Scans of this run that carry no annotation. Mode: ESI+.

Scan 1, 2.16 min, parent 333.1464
101.0451 (9) / 118.0415 (7) / 120.0576 (3) / 129.0416 (2) / 130.0434 (6) / 132.0605 (10) / 144.0596 (13) / 146.0395 (51) / 147.0413 (3) / 159.0721 (34) / 160.0539 (3) / 160.0720 (4) / 164.9630 (3) / 170.0422 (3) / 187.1263 (4) / 188.0536 (100) / 189.0558 (7) / 205.0804 (10)

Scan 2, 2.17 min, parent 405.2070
70.0362 (8) / 84.0532 (23) / 86.0328 (4) / 120.0568 (14) / 129.0795 (100) / 130.0821 (7) / 139.0648 (7) / 143.0606 (4) / 148.9909 (5) / 171.0598 (5) / 197.1125 (7) / 211.1276 (9) / 212.1196 (4) / 222.1105 (9) / 223.0950 (4) / 240.1197 (10) / 258.1336 (6) / 405.2080 (4)

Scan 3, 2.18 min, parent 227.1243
68.0210 (25) / 86.0330 (84) / 86.0693 (34) / 92.9944 (24) / 114.0309 (39) / 114.0682 (31) / 123.0004 (33) / 125.0478 (100) / 135.0014 (25) / 136.0901 (47) / 148.9921 (22) / 149.0863 (20) / 153.0829 (23) / 153.1183 (30) / 163.1031 (21) / 170.0500 (35) / 181.0791 (75) / 227.1246 (84)

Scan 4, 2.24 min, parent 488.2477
70.0369 (41) / 104.0291 (19) / 115.0616 (17) / 120.0579 (40) / 129.0799 (17) / 130.0275 (17) / 147.0561 (60) / 155.0617 (22) / 183.1311 (31) / 201.0893 (19) / 211.1288 (16) / 217.1194 (39) / 244.1154 (100) / 245.1158 (33) / 341.1743 (57) / 342.1746 (29) / 357.2066 (16) / 488.2480 (20)

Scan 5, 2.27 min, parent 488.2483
70.0363 (41) / 104.0277 (55) / 120.0576 (52) / 130.0264 (24) / 143.0597 (25) / 147.0556 (83) / 183.1316 (68) / 201.0883 (26) / 211.1275 (41) / 217.1178 (47) / 229.0863 (36) / 244.1155 (100) / 245.1167 (33) / 260.1469 (33) / 341.1728 (64) / 342.1756 (71) / 357.2044 (51) / 488.2516 (32)

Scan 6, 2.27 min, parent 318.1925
70.0361 (3) / 72.0516 (17) / 84.0546 (3) / 86.0694 (7) / 87.0280 (3) / 95.0348 (2) / 110.0467 (5) / 114.0675 (15) / 120.0588 (3) / 129.0801 (3) / 130.9771 (3) / 132.0807 (3) / 136.0552 (3) / 156.0570 (2) / 159.0934 (100) / 160.0950 (4) / 170.0425 (2) / 187.0905 (2)

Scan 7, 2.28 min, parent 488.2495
70.0357 (47) / 86.0695 (27) / 104.0277 (55) / 120.0568 (50) / 130.0268 (29) / 147.0558 (100) / 171.0582 (28) / 183.1312 (98) / 201.0885 (39) / 211.1282 (35) / 217.1165 (33) / 229.0859 (29) / 244.1161 (94) / 245.1163 (41) / 260.1467 (40) / 341.1731 (55) / 342.1748 (56) / 357.2040 (41)

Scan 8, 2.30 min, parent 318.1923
70.0365 (4) / 72.0518 (14) / 84.0172 (2) / 84.0546 (2) / 86.0696 (6) / 87.0287 (3) / 110.0455 (3) / 114.0673 (20) / 120.0584 (4) / 129.0796 (4) / 130.9790 (3) / 132.0785 (2) / 136.0529 (2) / 159.0928 (100) / 160.0964 (6) / 181.0773 (2) / 185.0834 (2) / 187.0902 (4)

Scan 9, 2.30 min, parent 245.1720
69.0409 (13) / 70.0333 (12) / 84.0166 (9) / 84.0529 (15) / 86.0692 (100) / 91.0283 (7) / 98.0335 (13) / 103.0296 (10) / 112.0632 (6) / 120.0590 (49) / 130.0293 (6) / 130.9790 (6) / 148.9915 (8) / 153.0514 (6) / 154.0535 (43) / 172.0943 (7) / 181.0797 (11) / 195.0947 (10)

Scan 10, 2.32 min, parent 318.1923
72.0520 (12) / 84.0538 (3) / 86.0700 (4) / 87.0280 (2) / 98.0710 (2) / 110.0464 (3) / 112.0627 (2) / 114.0670 (19) / 115.0633 (2) / 120.0572 (3) / 129.0789 (3) / 130.9805 (3) / 136.0530 (2) / 159.0932 (100) / 160.0955 (4) / 181.0810 (2) / 187.0907 (2) / 231.1534 (2)

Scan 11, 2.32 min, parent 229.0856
70.0357 (4) / 84.0175 (2) / 116.9886 (2) / 123.0001 (3) / 124.9956 (4) / 125.0482 (48) / 126.0518 (2) / 135.0019 (3) / 136.9978 (2) / 143.0517 (2) / 153.0822 (13) / 155.0087 (2) / 158.0764 (5) / 161.0184 (2) / 168.0626 (3) / 181.0791 (100) / 182.0842 (7) / 183.0740 (6)

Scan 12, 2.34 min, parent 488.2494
70.0362 (29) / 104.0279 (45) / 120.0573 (23) / 130.0275 (28) / 147.0556 (82) / 181.0799 (18) / 183.1314 (100) / 201.0890 (39) / 211.1283 (30) / 217.1182 (22) / 229.0856 (35) / 244.1148 (44) / 245.1152 (20) / 260.1475 (27) / 341.1723 (35) / 342.1752 (50) / 357.2042 (36) / 488.2502 (26)

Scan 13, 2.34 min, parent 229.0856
70.0357 (4) / 84.0175 (3) / 98.0342 (2) / 104.9874 (1) / 116.9894 (2) / 123.0003 (2) / 124.9946 (3) / 125.0481 (48) / 126.0505 (2) / 135.0006 (4) / 136.9967 (3) / 153.0471 (2) / 153.0823 (11) / 158.0760 (3) / 181.0790 (100) / 182.0818 (4) / 183.0736 (21) / 184.0761 (3)

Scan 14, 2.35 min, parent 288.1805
72.0516 (40) / 73.0535 (3) / 84.0528 (9) / 86.0701 (17) / 103.0312 (3) / 110.0484 (9) / 120.0571 (6) / 129.0800 (100) / 130.0430 (5) / 130.0837 (8) / 130.9810 (2) / 132.0787 (6) / 140.0490 (3) / 143.0524 (3) / 148.9884 (3) / 156.0577 (3) / 157.0764 (4) / 158.0792 (3)

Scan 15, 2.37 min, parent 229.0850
70.0358 (5) / 84.0184 (3) / 84.0536 (2) / 115.0294 (3) / 116.9885 (3) / 123.0008 (4) / 124.9953 (6) / 125.0480 (50) / 126.0499 (2) / 134.9999 (3) / 136.9972 (2) / 142.0434 (3) / 153.0819 (9) / 181.0791 (100) / 182.0822 (5) / 183.0736 (62) / 184.0785 (5) / 229.0839 (2)

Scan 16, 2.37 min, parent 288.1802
70.0362 (7) / 72.0519 (38) / 73.0556 (4) / 84.0540 (18) / 86.0695 (16) / 110.0464 (19) / 112.0596 (3) / 120.0564 (5) / 129.0796 (100) / 130.0414 (3) / 130.0639 (5) / 130.0836 (6) / 130.9787 (5) / 132.0788 (5) / 136.0518 (4) / 158.0753 (3) / 170.0400 (3) / 181.0798 (4)

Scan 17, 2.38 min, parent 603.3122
70.0357 (7) / 129.0803 (6) / 136.0541 (9) / 147.0551 (19) / 155.0601 (5) / 169.1141 (14) / 171.0579 (8) / 189.0694 (7) / 197.1123 (20) / 227.0882 (6) / 233.1150 (5) / 244.1153 (100) / 245.1183 (13) / 261.1123 (6) / 360.1838 (7) / 407.1834 (10) / 504.2419 (7) / 603.3117 (22)

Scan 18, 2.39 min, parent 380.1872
70.0362 (18) / 84.0171 (12) / 110.0470 (7) / 112.0628 (10) / 130.0273 (60) / 147.0553 (27) / 157.0877 (7) / 171.0580 (7) / 183.1054 (12) / 183.1306 (10) / 213.0732 (10) / 227.0991 (12) / 255.0954 (18) / 272.1234 (100) / 273.1248 (13) / 315.1671 (51) / 316.1709 (8) / 375.1736 (39)

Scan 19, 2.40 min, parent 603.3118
70.0362 (9) / 127.0637 (6) / 129.0803 (4) / 136.0542 (10) / 147.0557 (17) / 155.0609 (7) / 169.1149 (16) / 197.1115 (18) / 227.0860 (6) / 233.1144 (6) / 244.1151 (100) / 245.1172 (16) / 261.1104 (8) / 342.1762 (3) / 360.1824 (5) / 407.1864 (9) / 504.2404 (5) / 603.3104 (21)

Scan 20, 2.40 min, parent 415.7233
70.0363 (26) / 72.0521 (9) / 129.0802 (18) / 136.0546 (27) / 143.0964 (68) / 171.0935 (10) / 175.1004 (44) / 198.1073 (9) / 226.1038 (28) / 233.1139 (63) / 234.1150 (10) / 261.1104 (18) / 286.1400 (13) / 303.1669 (9) / 330.6667 (10) / 383.1965 (33) / 400.2234 (100) / 401.2278 (21)

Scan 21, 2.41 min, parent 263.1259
68.0202 (5) / 70.0360 (12) / 84.0538 (11) / 86.0331 (6) / 86.0709 (5) / 91.0271 (5) / 93.0453 (4) / 103.0291 (18) / 110.0459 (4) / 116.0467 (14) / 120.0573 (100) / 121.0609 (7) / 129.0781 (6) / 130.0431 (4) / 148.9915 (5) / 170.0488 (11) / 170.0779 (4) / 187.1058 (4)

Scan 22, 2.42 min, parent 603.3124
70.0364 (7) / 129.0799 (3) / 136.0544 (10) / 147.0558 (18) / 155.0625 (3) / 169.1143 (15) / 171.0571 (4) / 189.0706 (3) / 197.1118 (18) / 227.0884 (6) / 233.1136 (8) / 244.1152 (100) / 245.1184 (14) / 261.1118 (6) / 360.1838 (5) / 407.1857 (9) / 504.2422 (5) / 603.3132 (18)

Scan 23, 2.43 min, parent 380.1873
70.0359 (20) / 84.0168 (17) / 86.0334 (9) / 86.0687 (11) / 110.0473 (10) / 112.0614 (9) / 129.0798 (20) / 130.0270 (58) / 147.0558 (38) / 173.1107 (14) / 183.1049 (10) / 213.0721 (13) / 227.0993 (14) / 255.0968 (18) / 272.1226 (100) / 273.1265 (13) / 315.1680 (50) / 375.1733 (37)

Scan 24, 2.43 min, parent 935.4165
101.0453 (11) / 141.0444 (12) / 203.0857 (26) / 269.1111 (31) / 274.1258 (10) / 284.1124 (42) / 287.1227 (22) / 422.2014 (16) / 450.1924 (24) / 486.2155 (100) / 487.2190 (27) / 649.2908 (17) / 697.3088 (10) / 715.3115 (12) / 716.3046 (12) / 733.3193 (67) / 734.3210 (20) / 935.4210 (37)

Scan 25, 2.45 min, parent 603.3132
70.0363 (8) / 127.0638 (4) / 129.0802 (4) / 136.0545 (11) / 147.0557 (18) / 155.0618 (5) / 169.1145 (15) / 171.0574 (6) / 189.0692 (4) / 197.1113 (19) / 227.0879 (6) / 233.1140 (8) / 244.1152 (100) / 245.1182 (13) / 261.1103 (5) / 407.1874 (8) / 504.2421 (5) / 603.3113 (16)

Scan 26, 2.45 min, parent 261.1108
68.0217 (4) / 70.0362 (6) / 84.0539 (6) / 86.0331 (7) / 98.9493 (18) / 103.0286 (11) / 110.0466 (6) / 116.0475 (8) / 116.9621 (7) / 120.0576 (100) / 130.9796 (6) / 134.9735 (8) / 148.9915 (6) / 160.0927 (8) / 170.0506 (13) / 170.0773 (10) / 187.1051 (12) / 215.1020 (5)

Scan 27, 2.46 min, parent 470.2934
70.0360 (27) / 86.0328 (13) / 86.0693 (20) / 115.0628 (12) / 127.0643 (19) / 129.0794 (28) / 130.0271 (16) / 143.0597 (10) / 143.0959 (10) / 147.0558 (59) / 155.0614 (17) / 171.0566 (15) / 183.1311 (100) / 184.1345 (13) / 211.1285 (57) / 260.1474 (24) / 357.2039 (33) / 470.2934 (18)

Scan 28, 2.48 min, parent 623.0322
287.9368 (5) / 289.9328 (8) / 290.9154 (5) / 331.9446 (14) / 351.9524 (9) / 353.9474 (6) / 373.9580 (5) / 393.9640 (26) / 413.9709 (16) / 415.9667 (14) / 455.9832 (21) / 457.9782 (7) / 475.9900 (25) / 477.9857 (36) / 540.0037 (100) / 541.0068 (10) / 558.0151 (32) / 623.0312 (89)

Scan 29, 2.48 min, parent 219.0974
91.0291 (8) / 98.9503 (24) / 103.0292 (20) / 110.0453 (3) / 113.0092 (7) / 116.9626 (11) / 118.0413 (3) / 120.0576 (100) / 121.0598 (5) / 128.0360 (7) / 129.0473 (7) / 130.0418 (4) / 130.9797 (3) / 131.0258 (3) / 134.9743 (6) / 144.0584 (4) / 146.0751 (18) / 156.0304 (4)

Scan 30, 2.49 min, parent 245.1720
70.0367 (18) / 83.0307 (11) / 84.0542 (18) / 86.0696 (100) / 91.0284 (9) / 97.0142 (10) / 103.0280 (12) / 105.0458 (10) / 110.0470 (14) / 112.0045 (8) / 120.0576 (51) / 123.0033 (11) / 139.0356 (9) / 154.0525 (34) / 167.0357 (9) / 172.0921 (11) / 184.0612 (16) / 227.0685 (69)

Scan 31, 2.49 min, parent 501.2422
70.0362 (14) / 86.0319 (5) / 86.0692 (6) / 99.0300 (7) / 115.0623 (7) / 127.0634 (9) / 129.0802 (13) / 130.0269 (13) / 143.0966 (5) / 147.0555 (45) / 155.0616 (10) / 159.0713 (7) / 171.0572 (10) / 187.0686 (14) / 227.0879 (11) / 230.1146 (11) / 244.1151 (100) / 245.1185 (15)

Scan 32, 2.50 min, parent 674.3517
70.0360 (4) / 130.0269 (2) / 143.0966 (3) / 147.0557 (12) / 155.0617 (2) / 171.0571 (2) / 171.0940 (2) / 189.0691 (2) / 227.0874 (4) / 233.1138 (15) / 234.1167 (2) / 244.1153 (100) / 245.1183 (15) / 261.1112 (8) / 268.1525 (5) / 407.1864 (4) / 504.2418 (18) / 505.2445 (6)

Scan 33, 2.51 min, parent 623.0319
269.9243 (5) / 289.9322 (7) / 290.9157 (5) / 331.9449 (12) / 351.9519 (9) / 353.9475 (5) / 373.9569 (5) / 393.9642 (24) / 413.9712 (15) / 415.9667 (15) / 455.9824 (19) / 457.9785 (6) / 475.9899 (24) / 477.9859 (38) / 540.0039 (100) / 541.0068 (9) / 558.0150 (32) / 623.0320 (89)

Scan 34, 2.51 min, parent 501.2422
70.0362 (11) / 86.0335 (6) / 99.0298 (5) / 115.0624 (7) / 127.0642 (8) / 129.0801 (12) / 130.0272 (15) / 147.0556 (46) / 155.0614 (11) / 159.0716 (7) / 171.0580 (9) / 187.0695 (12) / 189.0692 (5) / 226.1021 (5) / 227.0873 (9) / 230.1137 (9) / 244.1151 (100) / 245.1173 (13)

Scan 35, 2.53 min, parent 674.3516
70.0361 (3) / 130.0277 (2) / 143.0965 (2) / 147.0555 (12) / 171.0942 (3) / 227.0877 (4) / 233.1139 (14) / 234.1176 (2) / 244.1152 (100) / 245.1183 (14) / 246.1198 (1) / 261.1104 (8) / 262.1133 (2) / 268.1529 (5) / 407.1863 (5) / 504.2416 (17) / 505.2451 (6) / 674.3491 (1)

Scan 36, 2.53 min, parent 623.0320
287.9365 (5) / 289.9314 (7) / 291.9273 (5) / 329.9489 (5) / 331.9444 (11) / 351.9514 (9) / 373.9569 (5) / 393.9637 (23) / 413.9715 (14) / 415.9676 (14) / 455.9826 (19) / 457.9786 (6) / 475.9893 (23) / 477.9857 (40) / 540.0037 (100) / 541.0065 (9) / 558.0143 (33) / 623.0309 (95)

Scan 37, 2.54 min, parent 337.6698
70.0360 (23) / 72.0520 (19) / 84.0170 (5) / 115.0626 (3) / 130.0273 (32) / 136.0537 (24) / 143.0966 (73) / 144.1000 (6) / 147.0555 (57) / 171.0936 (11) / 197.1119 (3) / 226.1039 (3) / 227.0879 (22) / 233.1140 (53) / 234.1174 (7) / 244.1153 (100) / 245.1186 (10) / 261.1100 (14)

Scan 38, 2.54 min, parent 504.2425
70.0366 (19) / 86.0698 (8) / 115.0625 (13) / 120.0582 (10) / 127.0640 (12) / 129.0792 (16) / 130.0270 (16) / 143.0606 (8) / 147.0558 (45) / 155.0614 (15) / 171.0580 (19) / 187.0688 (12) / 226.1033 (10) / 227.0881 (15) / 230.1159 (10) / 233.1145 (10) / 244.1153 (100) / 245.1175 (18)

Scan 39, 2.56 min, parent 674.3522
70.0364 (5) / 130.0274 (2) / 136.0538 (2) / 143.0969 (2) / 147.0558 (14) / 171.0941 (3) / 227.0884 (4) / 233.1146 (15) / 234.1171 (2) / 244.1156 (100) / 245.1185 (14) / 246.1204 (2) / 261.1115 (7) / 262.1148 (1) / 268.1535 (5) / 407.1871 (4) / 504.2423 (13) / 505.2450 (5)

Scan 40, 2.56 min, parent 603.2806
70.0361 (14) / 127.0645 (6) / 129.0799 (8) / 130.0275 (15) / 143.0603 (6) / 147.0560 (56) / 155.0616 (10) / 171.0577 (36) / 183.1314 (100) / 184.1346 (15) / 211.1286 (51) / 212.1302 (7) / 219.0648 (26) / 247.0609 (25) / 260.1479 (27) / 344.1188 (18) / 357.2050 (73) / 358.2082 (17)

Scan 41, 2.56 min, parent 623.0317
287.9365 (4) / 289.9326 (6) / 331.9449 (12) / 351.9520 (8) / 353.9469 (5) / 373.9579 (4) / 393.9635 (22) / 395.9612 (5) / 413.9706 (15) / 415.9669 (13) / 455.9843 (19) / 457.9780 (6) / 475.9905 (21) / 477.9860 (39) / 540.0043 (100) / 541.0068 (10) / 558.0147 (32) / 623.0316 (95)

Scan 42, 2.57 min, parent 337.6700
70.0363 (37) / 72.0518 (23) / 84.0168 (7) / 84.0534 (13) / 110.0470 (8) / 129.0795 (22) / 130.0279 (37) / 136.0544 (40) / 143.0965 (75) / 147.0559 (56) / 171.0946 (12) / 226.1399 (6) / 227.0878 (24) / 233.1146 (68) / 234.1181 (7) / 244.1156 (100) / 245.1183 (8) / 261.1106 (17)

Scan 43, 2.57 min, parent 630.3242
70.0362 (13) / 127.0634 (9) / 129.0796 (15) / 147.0555 (20) / 155.0620 (10) / 169.1145 (9) / 171.0578 (12) / 197.1117 (15) / 211.1278 (11) / 217.1032 (23) / 244.1152 (100) / 245.1171 (16) / 312.1804 (13) / 387.1950 (10) / 391.1903 (11) / 411.2529 (14) / 627.3698 (11) / 630.3234 (22)

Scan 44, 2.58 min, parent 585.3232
70.0361 (20) / 101.0457 (13) / 115.0630 (19) / 148.0396 (17) / 155.0612 (11) / 169.1143 (22) / 171.0577 (26) / 197.1119 (30) / 198.1072 (23) / 226.1040 (100) / 227.1064 (12) / 325.1767 (19) / 339.1931 (24) / 371.1850 (13) / 469.2259 (11) / 486.2519 (43) / 487.2552 (11) / 585.3237 (34)

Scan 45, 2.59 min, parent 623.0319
171.0570 (4) / 289.9315 (7) / 290.9154 (5) / 329.9488 (4) / 331.9440 (11) / 351.9524 (8) / 353.9476 (5) / 393.9641 (21) / 413.9711 (14) / 415.9676 (11) / 455.9832 (19) / 457.9803 (5) / 475.9899 (23) / 477.9854 (38) / 540.0041 (100) / 541.0049 (8) / 558.0153 (33) / 623.0316 (93)

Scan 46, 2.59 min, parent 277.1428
70.0361 (11) / 84.0531 (6) / 86.0688 (13) / 91.0277 (17) / 98.9496 (8) / 107.0244 (66) / 114.0668 (7) / 119.0263 (20) / 120.0576 (40) / 121.0409 (13) / 130.0271 (9) / 136.0539 (100) / 137.0573 (10) / 169.1145 (8) / 171.0936 (19) / 183.1319 (9) / 204.1219 (22) / 211.1284 (14)

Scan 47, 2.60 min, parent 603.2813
70.0360 (43) / 86.0336 (31) / 115.0617 (32) / 120.0580 (26) / 127.0632 (48) / 129.0799 (58) / 143.0607 (29) / 147.0558 (54) / 155.0618 (45) / 171.0578 (100) / 183.1321 (79) / 189.0698 (21) / 211.1277 (50) / 219.0649 (24) / 244.1153 (21) / 247.0608 (26) / 260.1487 (22) / 357.2040 (63)

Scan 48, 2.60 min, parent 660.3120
70.0363 (45) / 116.0472 (37) / 120.0563 (30) / 127.0641 (42) / 129.0793 (53) / 155.0617 (56) / 171.0570 (74) / 183.1309 (100) / 189.0686 (61) / 211.1289 (48) / 244.1149 (53) / 268.1192 (22) / 268.1539 (25) / 284.0917 (25) / 412.1551 (28) / 657.3350 (64) / 658.3304 (61) / 660.3113 (78)

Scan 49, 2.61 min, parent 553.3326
70.0362 (6) / 86.0695 (2) / 130.0275 (4) / 147.0557 (22) / 169.1149 (4) / 183.1314 (16) / 184.1344 (2) / 197.1121 (3) / 211.1282 (25) / 212.1314 (4) / 227.0880 (6) / 244.1154 (100) / 245.1183 (14) / 292.1908 (3) / 310.2018 (4) / 343.1883 (3) / 440.2451 (2) / 553.3321 (9)

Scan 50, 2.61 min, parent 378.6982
70.0362 (23) / 84.0536 (29) / 110.0470 (78) / 120.0577 (20) / 129.0797 (79) / 166.0419 (40) / 178.1158 (11) / 209.0762 (13) / 223.1400 (17) / 224.1604 (11) / 226.1041 (16) / 234.1095 (23) / 235.1059 (14) / 244.1148 (12) / 251.1369 (43) / 263.1263 (100) / 264.1295 (16) / 339.1939 (11)

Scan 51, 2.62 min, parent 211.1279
70.0362 (35) / 86.0692 (27) / 98.0344 (30) / 110.0348 (3) / 112.0025 (3) / 114.0673 (10) / 126.0553 (3) / 127.0636 (5) / 137.0489 (4) / 138.1062 (49) / 153.0453 (14) / 154.0533 (100) / 155.0575 (6) / 155.1340 (12) / 166.1033 (3) / 183.1311 (27) / 194.1011 (5) / 211.1284 (36)

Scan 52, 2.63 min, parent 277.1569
70.0363 (83) / 84.0172 (37) / 86.0694 (43) / 98.0348 (11) / 115.0626 (10) / 120.0574 (75) / 130.0275 (54) / 147.0561 (35) / 166.0667 (21) / 169.1148 (54) / 183.1315 (91) / 184.1348 (9) / 197.1117 (12) / 211.1282 (100) / 212.1323 (10) / 227.0880 (26) / 244.1154 (34) / 264.1952 (10)

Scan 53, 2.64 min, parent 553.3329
70.0362 (7) / 86.0697 (2) / 130.0278 (5) / 147.0556 (26) / 169.1146 (4) / 183.1315 (18) / 184.1345 (2) / 197.1115 (3) / 211.1283 (26) / 212.1319 (4) / 227.0881 (7) / 244.1154 (100) / 245.1183 (15) / 292.1910 (2) / 310.2020 (4) / 343.1887 (3) / 440.2450 (2) / 553.3323 (8)

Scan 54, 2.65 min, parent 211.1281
70.0362 (35) / 86.0696 (23) / 98.0343 (34) / 112.0030 (4) / 114.0674 (14) / 126.0548 (3) / 127.0641 (4) / 137.0496 (5) / 138.1065 (53) / 139.1095 (3) / 153.0463 (15) / 154.0535 (100) / 155.0596 (5) / 155.1333 (16) / 166.1031 (4) / 183.1314 (30) / 194.1013 (4) / 211.1277 (40)

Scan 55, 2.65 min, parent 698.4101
171.0942 (10) / 183.1314 (38) / 199.0909 (9) / 211.1283 (51) / 215.1230 (7) / 217.1028 (66) / 268.1529 (23) / 294.1702 (22) / 312.1815 (100) / 313.1847 (20) / 318.1559 (43) / 319.1586 (7) / 383.2215 (17) / 482.2931 (27) / 483.2960 (9) / 510.2890 (8) / 528.2999 (53) / 529.3032 (17)

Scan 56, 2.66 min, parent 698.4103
70.0360 (10) / 171.0936 (12) / 183.1314 (49) / 199.0908 (12) / 211.1286 (63) / 212.1310 (9) / 215.1240 (9) / 217.1029 (72) / 218.1059 (8) / 268.1532 (24) / 294.1706 (21) / 312.1817 (100) / 313.1846 (20) / 318.1560 (45) / 383.2218 (16) / 482.2928 (21) / 528.3000 (45) / 529.3027 (14)

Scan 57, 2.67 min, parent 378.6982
70.0366 (29) / 84.0536 (35) / 110.0473 (96) / 120.0573 (24) / 129.0793 (100) / 156.0569 (11) / 166.0414 (35) / 209.0761 (15) / 211.1273 (12) / 223.1386 (20) / 226.1037 (17) / 234.1096 (30) / 235.1047 (12) / 244.1167 (12) / 251.1360 (36) / 263.1262 (92) / 264.1304 (16) / 339.1925 (12)

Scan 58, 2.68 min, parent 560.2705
70.0362 (8) / 120.0573 (15) / 129.0800 (3) / 141.0809 (26) / 155.0614 (3) / 169.0782 (38) / 170.0812 (4) / 171.0571 (3) / 217.1179 (8) / 245.0996 (100) / 246.1029 (15) / 247.1000 (2) / 298.1438 (3) / 316.1551 (7) / 392.1747 (8) / 393.1790 (3) / 489.2305 (2) / 560.2687 (7)

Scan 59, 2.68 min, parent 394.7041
70.0363 (73) / 84.0176 (49) / 86.0698 (100) / 102.0304 (59) / 110.0473 (40) / 120.0576 (46) / 129.0803 (82) / 132.0804 (58) / 136.0536 (37) / 183.1321 (33) / 197.1119 (45) / 227.0872 (31) / 229.1387 (30) / 241.1161 (84) / 243.1193 (41) / 269.1125 (52) / 286.1388 (75) / 371.2345 (65)

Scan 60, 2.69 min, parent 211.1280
70.0362 (100) / 72.0159 (29) / 86.0696 (9) / 96.0568 (5) / 98.0344 (27) / 110.0382 (7) / 114.0671 (66) / 115.0703 (4) / 127.0633 (10) / 137.0491 (4) / 138.1061 (83) / 153.0460 (8) / 154.0541 (91) / 155.1345 (11) / 166.1043 (25) / 183.1314 (37) / 194.0993 (12) / 211.1284 (99)

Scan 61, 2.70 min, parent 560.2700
70.0363 (9) / 120.0576 (14) / 127.0639 (3) / 129.0801 (3) / 141.0810 (27) / 155.0615 (3) / 169.0781 (39) / 170.0806 (5) / 171.0577 (3) / 217.1178 (8) / 245.0999 (100) / 246.1031 (14) / 298.1433 (4) / 316.1551 (8) / 392.1750 (9) / 393.1792 (2) / 489.2302 (2) / 560.2700 (7)

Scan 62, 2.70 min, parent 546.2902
70.0362 (12) / 116.0469 (12) / 127.0634 (6) / 129.0803 (3) / 136.0540 (16) / 143.0598 (3) / 143.0964 (12) / 155.0614 (5) / 171.0574 (5) / 171.0936 (6) / 233.1139 (100) / 234.1173 (19) / 261.1105 (50) / 262.1132 (10) / 268.1531 (5) / 279.1223 (19) / 376.1798 (16) / 377.1821 (5)

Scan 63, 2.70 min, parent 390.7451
70.0360 (26) / 84.0536 (35) / 86.0694 (9) / 129.0797 (30) / 130.0271 (23) / 136.0532 (12) / 147.0560 (63) / 169.1150 (22) / 181.1154 (20) / 183.1305 (31) / 197.1118 (9) / 197.1484 (15) / 200.1591 (12) / 211.1286 (23) / 227.0873 (19) / 244.1153 (100) / 323.2351 (17) / 341.2452 (27)

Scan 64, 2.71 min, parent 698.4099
86.0330 (23) / 127.0636 (36) / 129.0800 (22) / 143.0604 (21) / 143.0961 (23) / 155.0612 (61) / 171.0574 (62) / 183.1319 (52) / 189.0682 (28) / 211.1288 (64) / 217.1031 (58) / 226.1031 (37) / 268.1538 (26) / 294.1693 (21) / 312.1813 (100) / 313.1834 (24) / 318.1557 (32) / 528.2996 (42)

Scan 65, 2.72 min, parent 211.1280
70.0362 (89) / 72.0157 (19) / 86.0696 (14) / 98.0342 (69) / 110.0358 (11) / 114.0676 (57) / 127.0641 (12) / 138.1060 (95) / 139.1105 (5) / 153.0451 (12) / 154.0538 (71) / 155.1339 (16) / 166.1032 (7) / 167.1342 (8) / 183.1307 (45) / 194.1015 (8) / 209.1136 (8) / 211.1278 (100)

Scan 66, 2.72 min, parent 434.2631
70.0363 (18) / 84.0540 (10) / 120.0576 (9) / 129.0797 (40) / 130.0277 (14) / 147.0558 (46) / 169.1148 (11) / 216.1188 (16) / 227.0874 (14) / 244.1155 (100) / 245.1169 (15) / 247.0975 (20) / 297.1816 (12) / 302.1388 (11) / 315.1924 (14) / 353.2104 (10) / 369.2419 (14) / 428.2810 (13)

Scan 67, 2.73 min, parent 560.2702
70.0360 (14) / 84.0533 (7) / 86.0332 (8) / 86.0693 (9) / 115.0629 (9) / 120.0577 (24) / 127.0634 (8) / 129.0798 (16) / 141.0809 (32) / 155.0616 (12) / 169.0781 (41) / 171.0577 (14) / 217.1166 (8) / 226.1040 (7) / 245.1001 (100) / 246.1012 (14) / 316.1551 (9) / 392.1730 (8)

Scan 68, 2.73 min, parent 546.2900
70.0362 (55) / 86.0697 (29) / 116.0469 (23) / 120.0569 (27) / 127.0643 (37) / 129.0794 (36) / 136.0541 (35) / 143.0612 (22) / 143.0968 (33) / 155.0610 (43) / 171.0571 (50) / 183.1311 (28) / 189.0698 (22) / 211.1281 (21) / 233.1143 (100) / 234.1181 (24) / 261.1099 (45) / 279.1224 (25)

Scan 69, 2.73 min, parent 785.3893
70.0363 (46) / 86.0331 (32) / 120.0574 (38) / 127.0641 (71) / 129.0794 (44) / 155.0609 (89) / 171.0574 (100) / 187.0524 (28) / 189.0699 (74) / 226.1036 (45) / 229.0854 (48) / 268.1169 (31) / 283.1288 (29) / 414.1906 (35) / 416.2071 (53) / 417.2093 (62) / 710.3595 (33) / 785.3927 (63)

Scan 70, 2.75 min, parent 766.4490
127.0635 (13) / 129.0797 (59) / 155.0621 (20) / 169.1144 (30) / 171.0578 (13) / 189.0695 (13) / 197.1118 (30) / 226.1036 (14) / 268.1540 (26) / 399.2540 (36) / 400.2564 (11) / 465.2429 (13) / 511.2864 (12) / 564.3140 (30) / 568.3068 (20) / 635.3513 (18) / 764.4338 (51) / 766.4483 (100)

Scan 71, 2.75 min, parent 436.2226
70.0359 (18) / 84.0534 (19) / 110.0469 (29) / 120.0569 (7) / 129.0797 (100) / 147.0560 (7) / 159.0715 (7) / 188.0530 (11) / 205.0805 (8) / 226.1030 (9) / 240.1206 (12) / 244.1149 (17) / 263.1260 (51) / 264.1293 (8) / 293.1489 (8) / 302.1387 (45) / 303.1425 (10) / 311.1609 (13)

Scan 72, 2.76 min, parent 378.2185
70.0365 (31) / 84.0533 (11) / 110.0465 (11) / 120.0574 (100) / 127.0640 (23) / 129.0794 (28) / 130.0643 (11) / 147.0918 (27) / 155.0615 (56) / 183.1316 (37) / 217.1184 (16) / 226.1403 (14) / 240.1555 (14) / 244.1518 (83) / 252.1207 (18) / 304.6805 (10) / 337.2131 (26) / 365.2107 (20)

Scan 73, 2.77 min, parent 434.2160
70.0363 (27) / 84.0535 (20) / 110.0469 (63) / 120.0573 (18) / 129.0797 (80) / 166.0422 (11) / 176.0996 (17) / 207.1334 (11) / 226.1037 (14) / 235.1057 (8) / 244.1158 (10) / 251.1369 (14) / 263.1261 (100) / 264.1295 (18) / 302.1383 (10) / 337.1421 (10) / 355.1526 (11) / 434.2162 (12)

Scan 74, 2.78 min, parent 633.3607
70.0363 (13) / 86.0694 (11) / 129.0796 (14) / 130.0273 (14) / 136.0539 (21) / 147.0555 (62) / 155.0608 (12) / 169.1144 (13) / 171.0582 (15) / 183.1313 (100) / 184.1348 (11) / 211.1282 (55) / 212.1294 (11) / 249.1457 (22) / 260.1480 (31) / 277.1423 (11) / 357.2045 (86) / 358.2089 (22)

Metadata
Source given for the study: Skin microbe isolates
Instrument: impact HD
This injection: material: culture extract of skin isolate; medium: TSB; setting: human skin isolate; extract: SPE HLB, 100% MeOH elution
Dataset: Human Skin Microbiome Isolates
MassIVE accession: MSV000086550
